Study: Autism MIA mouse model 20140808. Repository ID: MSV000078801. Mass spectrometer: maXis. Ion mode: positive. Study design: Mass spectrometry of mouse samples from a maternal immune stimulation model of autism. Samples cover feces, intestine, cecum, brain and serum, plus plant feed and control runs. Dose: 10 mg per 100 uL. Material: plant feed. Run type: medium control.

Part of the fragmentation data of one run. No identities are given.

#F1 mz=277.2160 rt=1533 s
-----
234.951:100
198.931:48
216.938:46
201.923:29
180.948:29
257.971:28
252.960:25
271.945:23
263.132:22
260.924:21
217.922:20
244.976:20
134.952:19
226.930:19
257.022:19
259.897:18
230.938:18
159.950:18
236.957:18
229.095:17
275.080:17
179.114:16
214.984:16
53.012:16
195.914:15
277.217:15
144.042:15
171.035:15
237.127:15
238.252:15
188.986:15
231.928:15
231.949:15
255.103:15
205.123:14
242.124:14
-----

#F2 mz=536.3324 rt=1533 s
-----
184.073:100
536.340:59
520.332:29
464.806:25
185.069:24
278.133:24
522.253:23
201.166:22
433.827:22
372.821:22
377.200:22
135.993:21
195.105:21
502.253:21
104.104:20
491.061:20
237.020:19
361.068:19
374.994:19
534.248:19
497.198:19
502.793:19
315.855:18
511.361:18
335.053:18
509.078:18
129.054:18
275.192:18
436.807:18
302.058:17
316.956:17
502.686:17
491.313:17
512.117:17
513.296:17
124.999:16
-----

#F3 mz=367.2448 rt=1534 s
-----
367.244:100
267.090:21
346.090:16
331.390:16
288.141:15
339.055:15
306.878:15
357.874:14
336.884:14
308.082:14
286.150:13
271.899:13
277.023:13
320.888:13
283.064:13
365.272:13
365.393:13
147.123:13
123.116:12
184.045:12
365.203:12
91.056:12
133.105:12
185.064:11
259.102:11
297.159:11
319.024:11
262.916:11
299.213:11
305.900:11
328.889:11
329.088:11
312.886:11
338.203:11
197.007:11
353.280:11
-----

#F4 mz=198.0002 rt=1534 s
-----
174.978:100
133.052:82
138.967:68
134.941:63
106.989:60
156.966:53
173.078:48
136.948:46
191.942:46
169.074:45
152.950:44
125.052:43
153.973:43
130.006:41
179.992:41
196.137:41
122.066:40
144.082:40
166.057:40
163.072:39
172.968:39
177.107:39
150.183:38
168.114:38
175.983:38
143.944:37
115.052:37
138.084:37
148.947:37
164.066:36
181.987:34
184.958:34
120.048:33
149.081:31
104.864:31
176.008:31
-----

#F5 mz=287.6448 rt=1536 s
-----
279.133:100
109.116:67
131.001:64
156.891:61
247.104:61
269.811:61
257.105:55
267.134:55
187.151:54
167.035:53
184.079:53
246.901:53
285.132:53
220.936:52
268.931:52
162.948:50
165.031:50
270.085:48
228.918:47
237.094:47
253.153:47
175.051:46
228.013:46
245.921:46
285.270:44
273.186:42
266.944:41
-----

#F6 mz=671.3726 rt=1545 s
-----
671.377:100
325.992:28
191.183:28
566.743:27
270.148:26
400.117:26
576.643:25
383.270:25
447.160:25
593.239:25
620.167:25
256.219:24
201.022:24
361.038:23
619.400:23
244.215:22
323.022:22
454.338:22
229.201:22
593.733:22
619.820:22
484.233:21
231.174:21
396.192:20
409.227:20
415.167:20
307.196:19
587.657:19
213.162:19
372.230:19
480.851:19
669.616:19
645.805:18
647.227:18
168.987:18
554.648:18
-----

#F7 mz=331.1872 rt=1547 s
-----
331.189:100
164.123:26
145.029:24
137.060:23
306.899:23
290.912:23
289.908:22
157.063:22
183.048:21
306.934:21
156.889:21
284.955:21
288.291:21
266.122:20
285.159:20
296.916:20
329.170:20
231.949:20
212.083:19
308.904:19
203.077:19
297.008:19
329.091:19
178.059:18
229.870:18
248.940:18
294.074:18
165.064:17
268.930:17
300.291:17
324.006:17
117.066:16
230.923:16
290.899:16
316.181:16
167.086:15
-----

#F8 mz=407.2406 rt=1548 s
-----
407.239:100
362.358:29
310.849:28
97.926:27
386.192:26
273.117:26
142.124:25
347.001:24
386.849:23
121.101:22
374.382:22
365.359:21
188.997:21
302.895:20
282.168:20
305.340:20
355.125:20
344.734:19
174.029:18
213.081:18
373.063:18
389.816:18
404.277:18
294.242:17
159.086:17
169.098:17
189.046:17
361.994:17
372.372:17
152.066:16
358.875:16
358.902:16
377.258:16
388.231:16
293.901:16
333.341:16
-----

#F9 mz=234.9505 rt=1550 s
-----
234.951:100
195.861:29
191.087:27
192.086:27
216.948:26
133.103:26
200.943:25
195.094:25
201.940:25
213.049:25
223.126:25
172.967:24
200.088:24
134.105:23
210.967:22
222.933:22
164.929:22
179.005:22
204.136:22
175.940:21
199.957:21
197.007:21
176.074:20
194.974:20
199.932:20
213.116:20
112.924:19
115.950:19
193.121:19
197.035:19
203.954:19
206.985:19
123.129:18
182.935:18
198.933:18
166.075:17
-----

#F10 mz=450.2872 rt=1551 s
-----
450.288:100
448.327:16
438.250:15
419.689:15
142.905:15
414.879:14
408.860:14
325.694:13
411.834:12
154.934:12
362.865:12
393.216:12
360.848:12
398.213:12
365.089:11
379.859:11
97.038:11
243.066:11
287.238:11
388.117:11
401.167:11
416.245:11
245.154:11
404.225:11
418.098:11
403.206:10
228.160:10
422.858:10
404.773:10
412.872:10
407.884:10
153.997:9
158.092:9
287.188:9
318.878:9
336.887:9
-----

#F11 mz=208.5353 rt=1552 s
-----
175.958:100
184.967:62
166.957:42
138.969:40
186.092:40
167.091:40
142.069:38
178.096:38
148.935:38
183.038:37
197.026:36
204.119:36
161.018:36
193.948:36
73.009:34
168.059:34
139.932:34
153.073:34
134.945:33
188.022:33
137.026:32
179.018:32
137.062:30
171.046:30
192.035:30
185.107:30
153.968:29
174.985:29
126.002:28
163.036:28
194.907:28
196.050:28
203.997:28
-----

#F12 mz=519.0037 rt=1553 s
-----
498.492:100
507.494:79
399.071:62
150.967:57
341.146:49
489.494:47
129.054:46
442.993:44
213.165:44
284.716:44
338.920:43
509.990:43
206.133:41
240.138:41
337.176:41
215.179:40
147.051:40
512.247:40
485.086:39
214.929:38
460.135:38
516.500:38
145.032:37
273.065:37
275.096:37
279.043:37
508.020:37
491.234:36
443.182:35
499.178:35
261.097:34
354.979:34
393.358:34
450.223:34
482.885:34
184.083:34
-----

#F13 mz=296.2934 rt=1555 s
-----
296.293:100
232.932:58
203.029:50
226.915:49
253.140:46
151.118:45
292.018:45
121.022:44
233.177:43
163.111:42
281.897:41
220.000:40
271.965:40
202.120:39
185.828:39
280.886:39
139.072:38
152.066:38
198.977:37
277.215:37
250.955:36
285.099:36
121.103:35
157.083:35
269.914:35
279.984:35
105.074:35
214.918:35
170.926:34
158.933:33
177.126:33
228.214:33
250.933:33
257.041:33
273.104:33
224.128:31
-----

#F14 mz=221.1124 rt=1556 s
-----
197.031:100
174.025:69
192.039:58
212.051:45
180.948:44
188.022:44
151.020:33
191.942:31
160.031:30
160.078:30
180.039:29
183.024:29
133.027:28
134.015:28
139.173:28
151.057:28
109.071:27
165.019:27
134.942:26
185.040:26
197.113:25
212.109:25
141.007:25
135.014:24
156.063:24
159.073:24
167.002:24
113.964:23
209.039:23
121.035:23
147.055:23
152.943:22
195.948:22
209.960:22
-----

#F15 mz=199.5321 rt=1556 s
-----
174.974:100
163.108:66
138.973:46
97.993:45
156.966:45
181.125:41
125.061:39
198.005:37
141.945:27
158.001:27
139.971:26
145.115:26
52.052:25
138.951:25
153.029:25
185.107:25
105.068:25
161.964:25
159.096:25
139.937:24
126.013:23
122.107:23
192.941:23
180.970:22
111.044:22
169.067:22
190.946:22
75.099:21
117.077:21
131.000:21
140.953:21
174.024:21
181.073:21
128.080:21
158.978:21
166.953:21
-----

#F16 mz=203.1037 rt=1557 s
-----
203.104:100
174.090:81
166.037:48
190.076:44
182.959:42
125.039:41
179.948:40
181.132:40
200.953:40
189.034:40
192.031:40
95.087:39
189.008:39
193.032:39
169.942:38
118.019:37
124.917:37
148.017:35
201.053:35
150.069:35
184.094:35
139.021:33
141.014:33
184.946:33
175.088:33
112.992:32
131.087:31
109.102:31
158.067:31
182.121:31
191.997:31
193.013:31
201.011:29
155.981:28
168.047:27
171.043:27
-----

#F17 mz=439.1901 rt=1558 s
-----
426.208:100
439.190:90
426.710:39
396.881:36
427.204:34
170.995:30
378.873:27
156.030:26
159.011:23
145.028:23
344.785:23
124.074:22
196.971:22
363.172:22
95.085:21
127.040:21
420.232:21
428.195:21
373.144:21
386.325:20
191.037:20
201.014:19
145.106:19
215.179:19
277.132:19
341.889:18
381.450:18
198.960:18
203.026:18
242.037:18
355.147:18
263.058:18
279.033:18
313.883:18
427.722:18
436.271:18
-----

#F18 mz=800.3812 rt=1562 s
-----
800.384:100
335.246:71
336.270:66
243.109:59
612.612:57
694.453:57
734.880:55
197.155:54
283.050:54
525.234:54
787.351:54
555.295:53
597.251:52
729.004:52
221.116:50
230.993:50
216.175:48
457.094:46
501.777:46
628.860:46
375.688:43
585.359:42
124.963:41
500.801:41
583.656:41
234.080:40
734.654:40
399.130:39
525.708:39
703.044:38
724.886:38
732.224:38
690.695:37
716.726:37
651.180:36
662.015:36
-----

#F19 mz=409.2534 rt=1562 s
-----
407.240:100
339.953:63
143.091:51
359.867:50
365.142:50
317.374:48
400.211:46
309.861:45
382.752:45
339.869:44
242.115:43
341.124:43
401.717:43
180.958:42
271.935:42
391.239:41
97.101:41
372.153:41
144.087:40
178.027:40
291.148:40
338.207:40
355.087:40
153.024:38
323.104:38
349.882:38
290.070:37
308.927:37
319.870:37
363.149:37
129.102:36
195.099:36
205.015:36
270.115:36
332.854:36
375.094:36
-----

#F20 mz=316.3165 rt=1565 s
-----
316.320:100
253.970:67
255.252:58
238.068:57
295.146:55
249.069:51
268.921:50
292.923:50
164.036:49
118.920:45
204.870:44
255.898:44
250.943:42
276.977:42
298.065:42
228.984:42
271.142:42
296.330:42
313.929:41
238.299:40
277.921:40
173.065:38
250.260:38
297.297:38
314.303:38
314.345:38
285.109:37
313.073:37
161.946:36
276.084:36
294.918:36
95.048:35
298.037:35
202.121:35
296.292:35
267.907:34
-----

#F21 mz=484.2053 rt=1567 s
-----
484.208:100
464.877:46
428.857:35
451.482:30
446.855:30
313.277:28
437.972:27
249.191:26
465.909:26
403.666:26
373.010:25
240.132:24
424.197:24
430.302:24
240.021:23
464.241:23
479.174:23
418.164:23
441.693:22
424.409:22
225.014:21
314.851:21
407.885:21
362.245:21
463.551:21
468.235:21
473.349:21
305.115:21
403.698:21
416.973:21
397.099:20
428.772:20
453.708:20
475.298:20
261.027:20
434.939:20
-----

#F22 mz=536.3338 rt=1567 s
-----
536.336:100
459.334:47
530.051:47
184.073:44
443.019:42
470.316:41
153.059:38
515.449:38
518.774:38
163.037:37
456.177:36
111.116:35
523.793:35
408.689:34
203.078:33
371.019:33
402.097:32
438.822:32
409.228:31
416.802:31
323.087:31
421.130:31
460.746:31
529.149:31
412.041:30
534.380:30
263.875:29
358.695:29
370.142:29
471.711:29
232.911:29
398.845:28
533.923:28
400.237:27
464.142:27
188.213:27
-----

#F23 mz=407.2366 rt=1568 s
-----
407.236:100
369.868:56
362.934:49
316.153:45
112.043:43
98.972:43
229.024:43
313.929:43
364.186:42
399.119:42
268.852:41
372.830:41
175.154:40
271.280:40
280.893:40
269.126:39
354.406:39
269.083:37
350.136:37
200.924:36
372.273:36
145.051:35
221.978:35
378.864:35
380.065:35
135.086:34
358.217:34
367.366:34
368.868:34
360.245:34
365.147:34
181.044:33
225.071:33
301.861:33
345.203:32
350.914:32
-----

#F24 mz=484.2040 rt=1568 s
-----
484.206:100
428.852:43
482.302:40
368.885:35
447.872:33
161.059:30
403.183:30
464.873:30
113.062:30
279.041:30
423.146:30
446.871:30
227.059:29
373.187:29
244.053:28
333.698:28
220.936:27
387.437:27
410.847:27
470.346:26
438.210:25
321.038:25
285.076:24
408.986:24
121.118:24
310.909:23
333.153:23
431.189:23
370.839:23
403.692:23
404.178:23
242.060:22
313.273:22
371.418:22
390.870:22
420.182:22
-----

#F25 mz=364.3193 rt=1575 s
-----
364.323:100
305.240:28
306.910:23
282.987:20
289.194:20
326.229:19
336.960:18
346.942:18
330.052:18
313.074:17
256.812:17
202.095:16
327.873:16
257.897:16
330.388:16
338.887:15
309.140:15
269.915:14
296.087:14
349.202:14
360.252:14
323.129:14
332.717:14
334.126:14
309.875:14
282.113:13
336.869:13
149.127:13
176.103:12
323.873:12
337.088:12
274.915:12
301.106:12
303.123:12
251.059:12
341.130:12
-----

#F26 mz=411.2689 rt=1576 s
-----
411.271:100
318.869:63
409.246:51
337.207:49
393.867:38
310.989:37
281.086:34
333.988:34
210.092:33
249.973:33
320.023:33
385.183:33
367.140:31
362.858:30
386.290:30
185.113:30
241.975:30
352.861:30
359.878:30
368.887:30
243.087:29
168.999:28
370.800:28
379.696:28
167.076:27
328.147:27
300.835:27
315.040:26
316.864:26
333.879:26
184.068:25
402.100:25
246.992:25
298.883:25
313.133:25
333.159:25
-----

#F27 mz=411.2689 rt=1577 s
-----
411.275:100
287.129:44
344.841:41
380.868:38
112.051:37
380.841:36
369.160:35
135.116:34
136.932:34
182.957:34
279.206:34
364.876:34
121.026:33
329.175:33
353.983:33
269.827:32
276.937:32
343.140:32
359.094:31
409.376:31
229.065:31
282.094:31
334.191:31
248.118:30
271.054:30
407.860:30
409.344:30
211.059:29
335.218:29
339.228:29
341.668:29
370.115:29
240.034:28
301.212:28
98.974:28
137.002:28
-----

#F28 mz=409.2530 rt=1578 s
-----
409.254:100
350.876:77
358.872:55
380.868:54
390.048:53
374.852:52
311.144:51
381.866:51
360.210:50
204.028:49
227.101:48
361.442:48
247.086:47
388.106:47
247.061:45
198.969:44
319.193:44
367.358:44
397.856:44
378.001:43
137.058:42
238.001:42
355.155:41
385.025:41
126.004:41
339.188:41
341.230:41
351.141:41
189.049:40
217.077:40
69.942:39
160.993:39
297.890:39
277.182:38
404.917:38
182.119:37
-----

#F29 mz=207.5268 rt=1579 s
-----
185.083:100
194.904:42
156.968:41
144.068:37
184.967:36
193.959:35
193.102:33
192.958:33
166.108:32
200.946:31
155.068:30
194.094:30
123.043:30
125.993:30
163.067:30
123.010:29
202.956:29
173.065:29
196.020:29
165.942:28
129.068:27
133.096:26
195.044:26
158.072:25
203.977:25
114.156:25
97.961:24
144.015:24
176.092:24
177.102:24
195.111:24
145.096:24
137.063:23
167.062:23
183.027:23
185.966:23
-----

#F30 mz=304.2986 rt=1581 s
-----
304.299:100
236.858:34
245.897:31
251.870:29
263.917:29
241.957:29
269.904:29
212.235:27
260.048:27
284.025:27
228.112:26
243.066:26
281.917:26
209.940:24
300.053:24
224.897:23
249.901:22
214.920:21
264.056:21
283.924:21
158.983:21
267.126:21
271.116:21
92.118:20
265.111:20
209.879:20
297.097:19
261.181:19
273.055:19
290.897:18
212.913:18
236.001:17
302.065:17
275.040:16
261.023:14
261.113:13
-----
